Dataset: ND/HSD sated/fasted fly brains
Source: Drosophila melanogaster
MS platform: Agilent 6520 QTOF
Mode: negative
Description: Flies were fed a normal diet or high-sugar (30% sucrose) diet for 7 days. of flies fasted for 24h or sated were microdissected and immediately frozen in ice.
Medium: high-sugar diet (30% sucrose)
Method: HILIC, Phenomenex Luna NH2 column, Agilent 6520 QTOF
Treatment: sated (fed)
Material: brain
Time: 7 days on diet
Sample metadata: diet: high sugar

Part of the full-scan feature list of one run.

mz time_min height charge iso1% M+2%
154.947 8.47 1.2e4 - - -
207.069 8.48 8.5e3 - - -
136.936 8.48 3.2e3 - - -
116.962 8.48 2.8e3 - - -
172.957 8.50 1.9e4 - - -
143.107 8.50 1.2e4 1 8 -
208.934 8.50 3.0e3 1 17 -
255.233 8.52 3.6e3 - - -
110.976 8.53 3.1e3 - - -
175.043 8.55 1.5e4 1 13 -
119.036 8.57 1.3e4 - - -
705.990 8.57 3.3e3 - - -
267.073 8.62 4.5e3 - - -
599.317 8.73 3.7e3 1 29 -
597.303 8.93 8.0e3 1 36 -
171.006 8.93 3.0e3 - - -
816.575 8.97 7.8e3 1 44 20
814.559 9.00 1.7e4 1 46 -
816.571 9.00 7.6e3 1 45 21
318.096 9.03 2.9e3 - - -
812.544 9.05 9.4e3 1 53 -
242.079 9.05 3.3e3 - - -
595.288 9.07 1.6e4 1 34 -
772.548 9.07 3.7e3 1 39 -
316.116 9.10 5.0e3 - - -
810.527 9.12 5.5e3 1 42 -
248.972 9.12 4.8e3 - - -
788.541 9.13 9.2e4 1 37 14
808.510 9.13 1.0e4 1 48 -
593.273 9.13 6.8e3 1 33 -
810.521 9.15 5.1e3 - - -
824.483 9.15 4.1e3 1 45 -
786.529 9.20 2.8e5 1 43 -
822.467 9.22 3.2e3 1 50 -
806.494 9.25 9.7e3 1 43 -
569.272 9.25 9.3e3 1 29 -
784.513 9.27 2.7e5 1 44 -
182.012 9.27 8.3e3 1 10 -
255.232 9.28 3.3e3 - - -
820.453 9.32 3.0e3 1 45 -
782.498 9.33 2.9e5 1 44 -
804.479 9.33 8.4e3 1 49 -
760.512 9.35 3.4e4 1 43 22
180.066 9.35 7.7e3 - - -
780.483 9.40 3.4e5 1 44 -
802.463 9.40 1.0e4 1 46 -
758.497 9.42 5.7e4 1 41 -
818.437 9.42 4.1e3 1 50 -
778.467 9.45 1.7e5 1 47 -
756.482 9.47 5.4e4 1 43 -
800.449 9.48 6.8e3 1 47 -
734.496 9.50 3.2e3 1 39 11
754.466 9.52 2.2e4 1 42 -
732.481 9.55 6.2e3 1 42 -
730.465 9.58 3.4e3 1 48 -
208.934 9.68 2.9e3 - - -
242.176 9.87 5.6e3 1 18 -
124.007 10.08 1.8e5 1 3 5
249.022 10.08 5.3e3 1 9 -
286.976 10.08 4.5e3 1 9 -
271.003 10.10 1.5e4 1 8 11
167.043 10.65 1.2e4 1 7 -
127.051 10.65 6.3e3 - - -
203.021 10.65 2.8e3 - - -
145.061 10.67 6.9e4 1 6 1
313.112 10.67 6.0e3 1 17 -
183.017 10.67 3.3e3 - - -
232.923 10.95 5.5e3 - - -
116.963 11.12 3.4e3 - - -
294.902 11.18 3.6e3 - - -
188.938 11.20 6.1e3 - - -
176.983 11.23 9.2e3 1 11 7
198.966 11.23 3.1e3 - - -
204.970 11.23 2.9e3 - - -
368.975 11.30 2.9e3 - - -
286.973 11.33 3.2e3 - - -
246.980 11.35 8.5e3 - - -
328.983 11.35 7.2e3 - - -
304.939 11.35 5.2e3 - - -
427.015 11.35 3.3e3 - - -
222.936 11.35 3.1e3 - - -
492.989 11.35 3.0e3 - - -
345.057 11.40 7.1e3 - - -
386.983 11.40 5.2e3 - - -
304.982 11.40 5.0e3 - - -
493.025 11.40 2.9e3 - - -
222.980 11.41 4.0e3 - - -
173.000 11.41 3.2e3 - - -
427.057 11.41 3.2e3 - - -
806.001 11.45 1.2e4 1 14 -
119.075 11.45 4.1e3 - - -
427.016 11.46 3.1e3 - - -
198.891 11.46 2.7e3 - - -
154.103 11.48 8.3e3 - - -
469.064 11.48 4.1e3 - - -
175.086 11.48 3.2e3 - - -
263.056 11.48 3.0e3 - - -
214.046 11.50 6.4e3 - - -
141.015 11.51 1.1e5 - - -
59.014 11.51 2.1e4 - - -
387.023 11.51 1.0e4 1 15 -
119.035 11.51 5.3e3 - - -
320.969 11.51 4.6e3 - - -
280.976 11.51 4.2e3 - - -
469.025 11.51 4.2e3 1 19 -
362.896 11.51 3.5e3 - - -
181.007 11.51 2.9e3 - - -
402.972 11.51 2.9e3 - - -
141.058 11.53 1.1e5 1 5 -
59.047 11.53 2.4e4 - - -
305.065 11.53 1.4e4 1 12 -
387.066 11.53 1.1e4 1 15 -
223.063 11.53 9.2e3 1 7 -
214.091 11.53 5.8e3 - - -
321.013 11.53 4.3e3 - - -
256.894 11.53 4.0e3 - - -
362.939 11.53 3.3e3 - - -
363.022 11.55 6.5e3 - - -
281.021 11.55 4.6e3 - - -
280.939 11.55 3.3e3 - - -
468.982 11.55 3.1e3 - - -
403.015 11.55 3.0e3 - - -
314.853 11.55 2.7e3 - - -
116.971 11.56 1.8e4 - - -
256.850 11.56 4.1e3 - - -
338.934 11.56 3.9e3 - - -
314.809 11.56 2.8e3 - - -
117.012 11.60 1.9e4 - - -
119.009 11.60 7.3e3 - - -
338.978 11.61 3.8e3 - - -
445.022 11.61 3.7e3 - - -
316.850 11.61 3.0e3 - - -
258.891 11.65 3.8e3 - - -
550.673 11.70 3.0e3 - - -
328.799 11.70 2.9e3 - - -
152.925 11.90 6.7e3 - - -
794.421 11.96 1.0e4 - - -
796.418 11.96 9.0e3 - - -
680.501 11.96 3.6e3 - - -
790.429 11.96 3.4e3 - - -
678.504 12.00 5.7e3 - - -
676.507 12.00 4.9e3 1 39 -
556.595 12.06 3.7e3 - - -
560.589 12.10 1.7e4 - - -
384.716 12.10 6.6e3 - - -
506.625 12.10 6.0e3 - - -
382.720 12.10 3.0e3 - - -
268.800 12.11 4.5e4 - - -
444.672 12.11 1.6e4 - - -
500.634 12.11 1.3e4 - - -
562.586 12.11 1.3e4 - - -
442.675 12.11 1.3e4 - - -
504.628 12.11 1.3e4 - - -
558.592 12.11 1.1e4 - - -
152.882 12.11 1.1e4 - - -
446.669 12.11 1.1e4 - - -
620.545 12.11 8.4e3 - - -
618.548 12.11 8.2e3 - - -
210.841 12.11 7.4e3 - - -
208.844 12.11 5.1e3 - - -
622.542 12.11 5.0e3 - - -
330.753 12.11 4.8e3 - - -
616.551 12.11 4.5e3 1 20 -
736.462 12.11 4.2e3 1 37 76
212.838 12.11 3.8e3 - - -
566.581 12.11 3.7e3 - - -
150.885 12.13 1.1e4 - - -
270.797 12.15 3.0e4 - - -
266.803 12.15 2.8e4 - - -
92.928 12.15 2.1e4 - - -
502.631 12.15 1.6e4 - - -
955.972 12.15 1.6e4 1 20 36
94.925 12.15 1.4e4 - - -
272.794 12.15 1.0e4 - - -
564.583 12.15 8.7e3 - - -
386.714 12.15 7.2e3 - - -
324.761 12.15 6.5e3 - - -
154.879 12.15 3.7e3 - - -
1033.988 12.15 3.3e3 - - -
326.758 12.16 1.3e4 - - -
328.755 12.16 1.1e4 - - -
448.667 12.16 3.8e3 - - -
440.678 12.18 5.2e3 - - -
388.711 12.18 3.8e3 - - -
498.637 12.20 4.3e3 - - -
734.466 12.21 3.3e3 - - -
250.833 12.23 3.5e3 - - -
256.849 12.26 5.1e3 - - -
258.846 12.26 3.7e3 - - -
316.805 12.26 3.5e3 - - -
314.808 12.26 2.8e3 - - -
198.891 12.28 3.0e3 - - -
338.933 12.28 2.9e3 - - -
320.970 12.30 5.4e3 - - -
364.892 12.30 3.0e3 - - -
280.974 12.31 5.2e3 - - -
232.922 12.31 4.4e3 - - -
484.975 12.31 2.7e3 - - -
141.016 12.33 1.6e5 1 5 1
59.014 12.33 3.1e4 1 3 -
116.971 12.33 2.1e4 - - -
387.023 12.33 1.6e4 1 12 -
223.018 12.33 1.2e4 - - -
118.968 12.33 8.2e3 - - -
386.940 12.33 7.4e3 1 10 39
362.978 12.33 7.4e3 1 12 36
154.061 12.33 4.9e3 - - -
222.934 12.33 4.8e3 - - -
263.011 12.33 4.6e3 - - -
550.945 12.33 3.8e3 - - -
362.896 12.33 3.8e3 - - -
280.894 12.33 3.5e3 - - -
444.899 12.33 2.8e3 - - -
305.021 12.35 1.9e4 1 10 4
469.025 12.35 6.5e3 1 17 -
304.938 12.35 6.5e3 1 10 41
427.016 12.35 5.9e3 - - -
444.980 12.35 4.6e3 1 16 31
198.971 12.35 3.2e3 - - -
508.939 12.35 2.9e3 - - -
296.925 12.35 2.8e3 - - -
526.980 12.35 2.8e3 - - -
345.014 12.36 1.1e4 1 12 -
468.942 12.36 4.9e3 1 16 36
509.015 12.36 3.4e3 - - -
402.975 12.40 4.2e3 - - -
181.008 12.40 4.2e3 - - -
551.025 12.40 3.1e3 - - -
426.935 12.45 3.2e3 - - -
574.989 12.55 3.6e3 - - -
427.056 12.60 5.3e3 - - -
119.009 12.60 4.1e3 - - -
181.051 12.60 3.6e3 - - -
263.055 12.60 3.6e3 - - -
222.980 12.60 3.5e3 - - -
387.066 12.61 1.1e4 1 14 -
806.002 12.61 1.0e4 1 20 -
469.064 12.61 4.3e3 1 20 -
119.075 12.61 3.2e3 - - -
411.027 12.66 9.9e3 - - -
177.025 12.66 9.0e3 - - -
369.017 12.66 6.4e3 - - -
173.000 12.66 3.8e3 - - -
128.075 12.66 2.8e3 - - -
410.986 12.70 1.1e4 1 13 -
328.983 12.73 1.4e4 - - -
492.988 12.75 5.5e3 1 15 -
450.977 12.76 4.6e3 - - -
434.946 12.80 3.7e3 - - -
368.975 12.81 6.3e3 1 10 -
286.972 12.83 5.9e3 - - -
352.944 12.83 4.3e3 - - -
516.948 12.83 3.0e3 - - -
246.980 13.15 1.2e4 - - -
270.940 13.15 4.4e3 - - -
176.983 13.16 1.5e4 - - -
204.969 13.16 4.5e3 - - -
198.964 13.23 4.3e3 - - -
334.896 13.28 2.8e3 - - -
294.902 13.31 5.0e3 - - -
228.931 13.31 3.7e3 - - -
705.990 13.46 2.9e3 - - -
188.939 13.48 9.9e3 - - -
254.959 13.60 3.0e3 - - -
135.029 13.70 3.4e3 - - -
254.956 13.71 3.2e3 - - -
254.960 13.78 3.2e3 - - -
119.036 13.83 7.1e3 - - -
156.953 13.86 3.1e3 - - -
122.967 13.90 3.0e3 - - -
173.104 14.06 8.3e3 - - -
254.958 14.06 2.9e3 - - -
207.069 14.08 3.3e3 - - -
194.939 14.10 3.9e3 - - -
978.987 14.10 3.6e3 2 91 -
131.082 14.13 2.8e3 - - -
964.969 14.31 3.9e3 2 89 -
337.077 14.58 1.3e4 1 16 -
204.913 14.70 3.4e3 - - -
175.043 14.95 6.2e3 - - -
173.957 15.43 2.8e3 - - -
154.012 15.66 1.2e4 - - -
115.004 15.66 3.9e3 - - -
303.023 15.66 2.9e3 - - -
287.049 15.68 5.1e3 - - -
132.030 15.70 6.4e4 1 5 1
169.986 15.70 7.7e3 1 6 10
287.050 15.70 4.8e3 - - -
146.045 15.88 6.3e4 1 7 1
540.053 15.88 1.1e4 1 20 7
168.028 15.88 8.5e3 1 7 -
184.001 15.88 8.0e3 - - -
128.035 15.88 7.4e3 1 7 -
662.100 15.90 5.8e3 1 31 9
1040.038 16.06 5.0e3 - - -
210.915 16.61 2.7e3 - - -
232.924 16.63 1.0e4 - - -
119.036 16.63 6.0e3 - - -
220.887 16.63 3.4e3 - - -
292.891 16.63 3.4e3 - - -
138.941 16.63 3.1e3 - - -
132.936 16.70 3.4e3 - - -
274.105 17.08 5.5e3 1 16 -
258.038 17.75 6.6e3 1 10 -
119.036 17.90 5.7e3 - - -
136.937 18.16 6.0e3 - - -
173.958 18.16 3.6e3 - - -
560.139 18.18 4.3e3 1 23 -
288.909 18.36 5.4e3 - - -
233.924 18.36 5.2e3 - - -
306.077 18.40 2.6e4 1 15 6
172.958 18.41 3.1e4 - - -
234.923 18.41 4.3e3 - - -
210.926 18.41 3.5e3 - - -
292.891 18.46 1.0e4 - - -
232.924 18.53 3.0e4 - - -
154.947 18.53 2.2e4 - - -
310.902 18.55 6.0e3 1 29 26
370.868 18.55 3.8e3 - - -
174.956 18.55 3.0e3 - - -
364.889 18.56 4.4e3 - - -
286.912 18.60 1.1e4 1 20 -
208.934 18.63 6.4e3 - - -
336.898 18.68 7.8e3 1 23 -
248.972 18.71 1.1e4 - - -
396.865 18.71 6.4e3 1 29 27
351.012 18.71 4.3e3 - - -
474.843 18.71 3.9e3 1 38 34
318.083 18.71 3.3e3 - - -
329.030 18.73 2.3e4 1 13 5
291.084 18.73 8.8e3 1 14 -
258.921 18.73 3.9e3 - - -
261.072 18.76 3.0e3 - - -
188.055 18.78 1.5e4 - - -
344.005 18.80 9.2e3 1 14 -
156.030 18.83 7.2e3 1 10 -
174.041 18.85 4.0e5 1 8 2
88.041 18.85 8.1e3 1 7 -
115.004 18.85 8.1e3 1 8 -
130.051 18.86 7.1e4 1 6 -
196.022 18.86 1.0e4 1 7 -
114.020 18.86 8.9e3 - - -
371.070 18.86 5.3e3 - - -
211.996 18.86 4.3e3 - - -
71.015 18.86 3.2e3 - - -
132.032 18.88 3.1e3 - - -
112.041 18.88 2.9e3 - - -
117.028 19.00 9.4e3 - - -
137.037 19.01 4.9e4 - - -
133.023 19.01 3.6e4 1 5 -
119.030 19.01 1.4e4 - - -
115.012 19.01 1.1e4 1 7 -
116.970 19.03 3.0e3 - - -
74.032 19.03 2.9e3 - - -
194.947 19.03 2.7e3 - - -
241.011 19.08 6.3e3 - - -
236.997 19.08 4.8e3 1 19 -
318.988 19.08 3.1e3 1 14 -
171.015 19.10 6.8e3 - - -
264.048 19.10 3.9e3 - - -
259.031 19.11 2.6e4 - - -
326.970 19.11 2.8e3 - - -
265.051 19.13 6.7e4 1 1 2
343.028 19.13 7.6e3 - - -
421.003 19.13 6.4e3 - - -
96.978 19.13 5.4e3 - - -
498.978 19.13 3.5e3 1 20 -
396.872 19.13 3.5e3 - - -
248.986 19.13 2.8e3 - - -
266.949 19.15 3.0e3 - - -
174.043 19.18 3.2e4 - - -
266.942 19.18 3.4e3 - - -
172.966 19.20 3.2e4 - - -
258.930 19.20 4.1e3 - - -
130.053 19.21 6.9e3 - - -
705.995 19.23 2.8e3 - - -
606.076 19.25 1.4e4 1 20 6
292.899 19.25 6.7e3 - - -
396.867 19.25 4.8e3 1 38 32
174.960 19.25 3.4e3 - - -
286.919 19.25 2.9e3 - - -
194.939 19.25 2.8e3 - - -
425.082 19.26 6.5e3 1 22 13
474.842 19.26 3.1e3 - - -
336.900 19.28 8.1e3 1 30 -
288.951 19.31 5.0e3 - - -
173.959 19.31 3.6e3 - - -
366.928 19.31 2.8e3 1 26 -
565.047 19.35 6.6e3 1 21 -
310.904 19.36 3.4e3 1 19 -
232.926 19.38 1.5e4 - - -
292.893 19.38 6.5e3 - - -
258.923 19.38 4.5e3 - - -
286.914 19.38 3.8e3 - - -
208.937 19.38 3.4e3 - - -
136.938 19.40 6.4e3 - - -
116.963 19.43 3.0e3 - - -
502.009 19.45 1.1e4 1 24 16
579.985 19.45 4.0e3 - - -
439.051 19.45 3.6e3 - - -
